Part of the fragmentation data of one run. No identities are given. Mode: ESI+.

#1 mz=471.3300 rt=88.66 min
mz,intensity
209.0747,17
235.1716,16
253.1586,17
270.2919,27
271.2706,39
281.1975,28
283.0771,22
297.1407,22
311.0795,18
330.2455,18
331.1715,30
341.1683,27
355.2185,17
371.3000,17
383.2276,44
397.3024,32
411.3220,50
413.2860,34
426.4454,19
429.2822,16
453.4032,100
454.2905,41

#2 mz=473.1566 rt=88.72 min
mz,intensity
103.0750,18
116.9675,16
123.0416,8
137.0563,5
181.0818,5
193.0844,5
195.0351,100
195.0990,4
197.0759,5
209.0780,8
211.0929,5
237.0816,39
255.1192,11
267.1194,11
269.1312,4
296.9408,16
325.1586,4
341.1571,5
361.1561,7
386.8510,4
399.1996,4
417.2174,14

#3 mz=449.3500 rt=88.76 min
mz,intensity
95.0855,10
97.1007,9
109.1011,15
111.1164,6
121.1015,7
123.0409,10
123.1162,10
149.0235,14
150.0263,11
178.9282,4
213.7778,5
261.0963,4
303.8386,5
360.9218,4
361.2732,5
387.6656,4
389.2448,5
431.3158,9
449.3562,100

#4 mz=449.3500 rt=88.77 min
mz,intensity
85.0991,27
86.1122,10
99.0827,19
141.0396,76
142.0636,64
143.1366,14
289.0757,37
290.0730,100
291.1062,96
307.2914,12
308.1400,26
309.2417,31
349.3497,7
361.2668,13
389.2523,42
391.2379,19
403.3375,6
413.3708,10
430.3200,6
431.3007,96
432.3221,20
433.1612,11

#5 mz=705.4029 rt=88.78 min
mz,intensity
100.1137,4
123.0409,8
134.0851,3
136.8803,3
137.0568,7
139.0702,4
181.0835,5
184.0723,42
195.0999,5
197.0774,4
211.0928,4
237.1052,3
255.1190,3
259.0635,100
271.0701,3
376.2545,3
453.2152,8
469.3259,27
494.3548,3
511.8958,3
577.9469,3
579.3599,10

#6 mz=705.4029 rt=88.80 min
mz,intensity
184.0539,4
258.9795,64
461.2795,3
469.3325,100
473.3823,2
513.3940,2
515.4172,3
559.4757,2
573.4599,2
575.3248,3
579.4639,7
591.4826,2
617.4752,4
631.5621,6
645.5007,13
647.5450,6
669.5327,3
686.8354,4
687.6135,18

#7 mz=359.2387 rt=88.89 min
mz,intensity
123.0188,14
137.0330,11
148.8619,7
196.9762,16
209.0466,7
211.0414,17
213.1510,7
255.1583,7
256.2971,8
269.1064,7
271.0174,32
277.2040,8
285.1382,14
299.0613,29
301.1716,18
303.0771,13
313.2439,6
314.1628,15
317.1519,20
331.2047,13
341.2234,100
342.2154,31

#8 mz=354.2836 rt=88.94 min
mz,intensity
103.0571,100
175.0357,73
336.3688,7
337.2131,29

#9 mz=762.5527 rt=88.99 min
mz,intensity
100.1118,81
124.9992,3
184.0725,100
185.0763,4
495.2640,6
551.3257,12
607.3888,9

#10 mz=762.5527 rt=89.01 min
mz,intensity
184.0483,21
505.2955,3
577.6731,6
607.5854,6
662.6290,3
663.5359,100
702.6847,4
704.5238,2
744.7308,11
745.7024,4

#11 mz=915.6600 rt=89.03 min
mz,intensity
469.3612,100
721.4171,2
785.6729,2
830.5609,3
855.8286,8
857.5562,2
896.8591,4
897.8146,10

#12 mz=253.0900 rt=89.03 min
mz,intensity
95.0852,4
100.1118,7
108.9262,80
109.1007,5
116.9678,9
123.0805,3
123.1166,3
126.9366,13
132.9624,21
149.1320,4
150.9729,5
168.9833,100
177.1269,2
179.0673,6
193.0194,3
193.1225,2
195.0354,5
195.0994,4
211.0299,21
211.1521,3
217.1575,3
235.1659,3

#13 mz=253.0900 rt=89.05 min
mz,intensity
123.1500,6
137.1446,2
151.1529,2
153.0918,2
168.8736,9
175.0732,3
177.1151,2
179.1020,3
193.0698,15
194.9956,15
197.0996,5
207.1612,5
210.9639,100
217.1640,7
235.1055,45
235.8675,4

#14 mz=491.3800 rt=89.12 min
mz,intensity
211.1740,7
255.2864,6
270.2689,5
297.1814,7
333.2454,7
377.3447,6
379.3318,5
392.4175,8
403.2860,24
417.3593,13
429.4948,7
431.3660,54
432.7393,8
433.4319,12
435.3426,11
445.4096,6
446.4555,6
449.8358,21
454.8511,6
456.4111,5
473.4248,100
474.3908,16

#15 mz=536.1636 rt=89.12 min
mz,intensity
100.1116,4
147.0648,3
149.0441,53
167.0545,12
221.0830,11
223.0621,9
225.0415,4
239.0935,5
281.0498,72
299.0603,100
326.9639,5
341.0165,11
344.9747,22
355.0681,3
359.0266,15
415.0348,44
417.8552,9
476.8687,11

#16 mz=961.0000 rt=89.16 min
mz,intensity
298.2993,6
465.2738,5
661.8824,6
756.6638,24
798.7152,6
812.9037,5
842.8058,10
856.8945,6
858.8312,8
872.6613,7
886.8905,7
887.7396,5
899.3716,6
900.8169,19
902.9319,39
917.6340,7
925.0605,17
925.9214,46
930.7107,6
942.8640,54
943.9156,100
944.8827,7

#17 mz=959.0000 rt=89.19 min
mz,intensity
537.3772,13
570.4547,12
641.6412,11
684.6086,11
704.5990,11
742.8722,14
744.8652,11
754.6837,12
797.5598,16
812.8317,19
839.8337,11
870.7380,19
884.7152,16
895.9401,13
897.0588,10
898.6648,30
899.4667,12
901.0809,40
913.9845,14
922.9823,10
940.9050,100
941.9510,36

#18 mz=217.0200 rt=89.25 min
mz,intensity
109.1219,3
111.0751,8
115.0788,8
127.1076,3
133.1103,8
145.0219,2
147.1172,12
151.1862,3
155.0816,64
157.1682,87
158.0738,29
161.1258,10
171.1782,3
173.0580,67
175.0872,24
176.0871,74
183.0382,6
185.1965,11
189.1717,15
198.1310,3
199.1844,100
200.1163,13

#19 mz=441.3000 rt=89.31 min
mz,intensity
195.0622,16
237.1596,18
251.1797,19
253.0399,21
255.1601,21
259.1056,16
267.1121,20
269.1516,33
283.2105,40
295.1051,18
301.2071,18
309.1003,37
311.1553,47
315.1860,38
353.2038,38
367.2645,32
381.2021,65
383.1575,32
395.3513,16
422.7609,23
423.4326,100
424.3646,41

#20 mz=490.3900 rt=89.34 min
mz,intensity
329.1780,9
349.3638,9
388.3176,12
391.2258,77
402.2365,18
403.2842,13
405.2412,8
416.2477,9
430.4836,38
431.3198,9
432.2655,34
433.2986,16
434.3527,10
445.3492,71
446.5133,10
448.4348,10
450.1438,25
454.4579,12
455.3622,24
472.4123,100
473.3826,78
481.8566,9

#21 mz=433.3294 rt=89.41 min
mz,intensity
85.0943,30
99.0618,15
127.0260,55
141.0169,63
148.9548,16
208.9103,6
210.8688,6
239.0039,5
275.0312,97
289.0799,100
293.0822,29
307.1331,25
318.9803,8
320.8536,66
321.9081,4
322.8788,37
345.1548,4
373.2665,7
375.2547,8
414.3363,4
415.3046,24
416.2520,6

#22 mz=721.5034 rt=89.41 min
mz,intensity
92.9191,5
123.0410,11
123.1158,6
139.1540,5
144.1251,5
169.0430,4
181.0526,4
181.0826,7
184.0724,100
185.0759,14
187.0088,5
195.0983,7
212.2718,6
242.1589,5
255.1127,8
387.9191,5
403.2191,5
661.4593,7
690.2511,5

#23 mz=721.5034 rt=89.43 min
mz,intensity
184.0061,24
459.2369,12
469.4331,10
475.3761,10
485.3799,18
517.3153,12
531.3492,13
533.4026,32
589.5316,11
591.4153,21
597.6239,16
623.5873,17
633.4644,20
636.0543,10
647.3927,19
661.5612,62
662.8855,16
663.6282,17
665.0488,9
676.6879,14
703.4132,100
704.4158,15

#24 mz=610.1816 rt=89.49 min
mz,intensity
100.1117,2
149.0442,19
167.0548,4
221.0833,32
225.0417,3
239.0938,15
266.9970,4
281.0499,16
283.2622,15
285.0084,40
299.0606,23
311.2937,2
344.9749,5
355.0684,100
400.9828,13
415.0352,10
418.9934,9

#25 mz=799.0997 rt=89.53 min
mz,intensity
184.0444,10
525.5740,11
573.3936,7
593.5189,7
594.8496,8
605.1561,12
657.5785,19
669.5547,8
700.6326,9
711.7832,19
725.5376,10
738.6809,11
739.6301,100
740.6447,40
741.6764,17
753.8975,7
755.6792,18
756.5813,8
763.7280,11
780.8108,54
781.7596,66
782.6028,12

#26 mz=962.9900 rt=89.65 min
mz,intensity
355.3083,5
407.3851,8
626.5225,8
716.0867,6
832.7943,7
876.0558,13
878.1572,6
878.8430,5
888.7604,5
902.1117,11
902.7427,7
903.9313,10
904.9471,33
906.1774,5
920.4363,6
927.0588,8
928.1377,14
934.5344,8
944.9146,28
945.8988,63
951.2765,8
962.9856,100

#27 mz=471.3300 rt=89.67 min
mz,intensity
209.0179,26
237.0749,17
255.1977,15
267.1311,20
270.2379,24
271.2237,34
281.1305,37
283.1536,22
311.2077,17
329.2299,18
330.1131,42
331.2118,23
339.2328,36
341.2747,14
355.2261,16
383.3063,35
397.2805,22
411.2412,27
413.2708,40
435.3018,15
453.3447,100
454.3530,40

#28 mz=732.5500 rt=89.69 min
mz,intensity
183.9925,100
496.3436,2
591.6754,5
602.4614,3
615.9713,2
638.6650,3
647.4010,2
658.6531,3
672.5551,9
688.7388,3
696.7000,5
713.8514,5
714.6741,24
715.5388,24

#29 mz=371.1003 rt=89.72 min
mz,intensity
128.9936,6
146.9843,6
195.0237,4
241.1444,6
259.1585,19
268.2518,2
283.1389,3
311.1650,3
328.9526,17
353.2045,9
354.2126,3
355.0609,100
356.0612,2

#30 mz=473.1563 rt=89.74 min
mz,intensity
103.0750,12
116.9674,18
123.0413,6
137.0573,4
181.0827,4
195.0350,100
195.0992,3
197.0786,4
209.0773,5
217.0162,3
237.0819,39
237.1469,3
255.1188,7
267.1199,8
281.1360,3
296.9406,13
325.1631,3
341.1576,7
344.1990,2
361.1557,10
399.1980,5
417.2177,12

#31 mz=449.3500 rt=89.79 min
mz,intensity
95.0851,13
109.1011,8
118.0032,6
123.0410,6
123.1160,14
137.1324,7
144.1612,6
149.0226,16
150.0258,11
151.0271,9
151.1503,6
163.8535,6
178.8598,7
211.0348,7
238.9982,8
335.1785,6
361.2559,6
361.3037,6
389.2282,7
400.3810,5
431.3091,10
449.3566,100

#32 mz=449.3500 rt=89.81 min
mz,intensity
99.0932,25
100.0745,12
141.1061,76
142.0839,73
143.0436,16
149.0670,8
289.1729,47
290.1730,100
291.1814,98
308.2248,34
309.2278,33
361.3705,8
375.3699,7
389.3170,53
391.3451,14
403.4552,6
405.3388,7
413.4879,10
430.7353,9
431.3947,87
432.2714,13
433.1313,13

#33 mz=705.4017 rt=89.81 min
mz,intensity
104.0205,2
123.0408,5
137.0569,5
173.9023,2
181.0838,7
184.0727,31
195.0976,7
211.0905,4
237.1084,2
248.2832,3
255.1190,5
259.0638,100
303.0483,3
318.2160,3
327.0764,3
388.0804,3
438.4036,3
453.2154,9
469.3268,27
512.9093,3
579.3557,8
580.4609,3

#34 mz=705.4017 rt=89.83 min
mz,intensity
184.0403,4
258.9894,56
469.3505,100
531.4688,2
559.3925,2
573.4530,3
575.3669,4
579.4286,10
617.4773,2
631.2565,3
645.4739,11
647.4911,4
669.6395,2
687.4808,19

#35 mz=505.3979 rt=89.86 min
mz,intensity
305.2235,5
307.1982,5
333.3700,5
343.1601,6
399.3071,5
405.3892,6
416.6972,5
417.3838,13
418.6816,5
420.7116,7
429.2759,6
431.3170,13
443.4094,7
445.3121,38
447.1252,26
448.2498,5
460.4320,14
469.3610,13
470.3115,7
487.4037,100
488.2658,7
497.1337,7

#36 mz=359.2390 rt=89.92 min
mz,intensity
123.0442,30
137.0350,10
196.9870,16
210.9358,13
229.1896,9
237.0789,9
256.1896,8
271.1470,28
275.2593,7
285.1425,18
299.1161,45
300.0780,9
301.2616,9
303.2077,7
313.1995,14
314.2498,16
316.3799,11
317.1613,13
323.3984,12
324.1621,9
341.3005,100
342.2309,32

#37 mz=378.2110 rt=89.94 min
mz,intensity
95.0639,8
97.0865,13
99.0479,16
101.1399,8
111.0308,11
113.0563,13
114.9664,10
123.1449,9
248.1431,8
289.1430,11
315.2605,12
318.2767,23
319.2260,21
320.2432,24
321.2297,18
333.2991,11
334.1578,12
343.1165,16
359.3865,28
360.2338,100
361.1690,58
369.4135,9

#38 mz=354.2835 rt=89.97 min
mz,intensity
103.0519,100
175.0744,72
337.2434,29

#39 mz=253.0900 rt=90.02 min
mz,intensity
100.1119,6
108.9261,45
109.1007,3
116.9675,5
123.0799,2
126.9365,11
132.9624,15
149.1316,3
150.9727,5
168.9832,100
179.0671,6
193.0012,2
193.0191,2
195.0349,4
195.0992,4
211.0297,25
211.1529,2
217.1572,3
235.1660,4
235.2022,2

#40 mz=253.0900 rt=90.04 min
mz,intensity
59.0745,7
111.0550,3
123.0319,4
135.1432,2
141.1480,2
151.0923,4
165.0901,4
168.9976,10
177.0726,5
179.1117,7
183.0781,2
193.0909,18
195.0995,20
197.2173,6
207.1190,9
211.0229,100
217.2103,17
221.1659,2
225.1533,4
235.1761,81
236.2089,5

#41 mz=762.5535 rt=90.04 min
mz,intensity
100.1118,72
124.9993,5
184.0724,100
185.0762,5
439.2026,3
495.2634,17
551.3267,10
607.3900,2

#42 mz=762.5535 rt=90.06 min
mz,intensity
184.0052,26
505.1993,3
577.6016,6
607.4548,10
663.4684,100
664.3856,2
702.6414,4
704.6825,2
743.7450,3
744.7100,10
745.6859,5

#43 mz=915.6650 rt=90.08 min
mz,intensity
469.3004,100
469.9685,3
827.7015,3
855.6699,4
856.8800,4
896.9060,5
897.8893,10

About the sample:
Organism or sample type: Mus musculus
Instrument: LTQ Orbitrap Velos
Study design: Mouse lungs were collected after infection with wild-type H7N9 influenza virus, mutant H7N9 viruses or mock inoculum. Lipidomics was measured at 1, 2, 4 and 7 days post infection to follow the host lipid response over time.
Method: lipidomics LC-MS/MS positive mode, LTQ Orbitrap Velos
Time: 4 days
Material: lung
Study: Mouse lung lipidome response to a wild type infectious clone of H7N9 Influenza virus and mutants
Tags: omics, lipidomics, H7N9
